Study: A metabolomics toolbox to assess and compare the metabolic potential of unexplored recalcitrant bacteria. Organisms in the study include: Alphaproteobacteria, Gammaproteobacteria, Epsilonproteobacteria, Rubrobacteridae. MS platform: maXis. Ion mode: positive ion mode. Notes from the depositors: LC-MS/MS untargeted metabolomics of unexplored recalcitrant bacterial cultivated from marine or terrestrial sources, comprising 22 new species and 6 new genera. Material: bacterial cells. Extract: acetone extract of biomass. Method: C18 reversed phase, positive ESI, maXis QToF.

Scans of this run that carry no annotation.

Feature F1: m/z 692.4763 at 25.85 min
90.9764 = 6 / 226.9518 = 7 / 309.2799 = 31 / 310.2830 = 11 / 657.4552 = 130 / 657.9578 = 115 / 658.4593 = 58 / 658.9615 = 13 / 692.4766 = 999

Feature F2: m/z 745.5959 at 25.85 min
657.4526 = 24 / 692.4758 = 21 / 692.9818 = 20 / 709.3812 = 29 / 745.5959 = 999

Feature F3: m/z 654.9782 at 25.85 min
283.2641 = 999 / 284.2671 = 206 / 309.2790 = 721 / 310.2830 = 154

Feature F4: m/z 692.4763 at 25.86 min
309.2794 = 45 / 310.2843 = 12 / 657.4547 = 57 / 657.9567 = 40 / 658.4594 = 22 / 692.4766 = 999

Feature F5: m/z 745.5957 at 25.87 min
692.4789 = 20 / 692.9794 = 17 / 709.3776 = 16 / 745.5954 = 999

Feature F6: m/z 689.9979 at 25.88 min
69.0700 = 50 / 81.0696 = 61 / 226.9513 = 40 / 309.2799 = 999 / 310.2834 = 227 / 311.2863 = 41 / 657.4560 = 504 / 657.9584 = 351 / 658.4612 = 155 / 658.9619 = 41 / 690.0048 = 45

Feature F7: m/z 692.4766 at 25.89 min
309.2799 = 58 / 310.2839 = 17 / 657.4561 = 15 / 657.9578 = 11 / 658.4600 = 6 / 692.4771 = 999

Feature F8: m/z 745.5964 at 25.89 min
270.9793 = 9 / 692.4766 = 47 / 692.9778 = 38 / 693.4793 = 11 / 745.5953 = 999

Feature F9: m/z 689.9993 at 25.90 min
69.0696 = 51 / 95.0856 = 40 / 309.2794 = 999 / 310.2827 = 253 / 657.4528 = 94 / 657.9567 = 83

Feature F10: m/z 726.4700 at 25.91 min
692.4765 = 999 / 692.9777 = 888 / 693.4791 = 367 / 693.9821 = 120

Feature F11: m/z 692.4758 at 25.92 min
309.2797 = 64 / 310.2831 = 16 / 692.4764 = 999

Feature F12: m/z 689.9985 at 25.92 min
309.2795 = 999 / 310.2829 = 222 / 657.4540 = 41
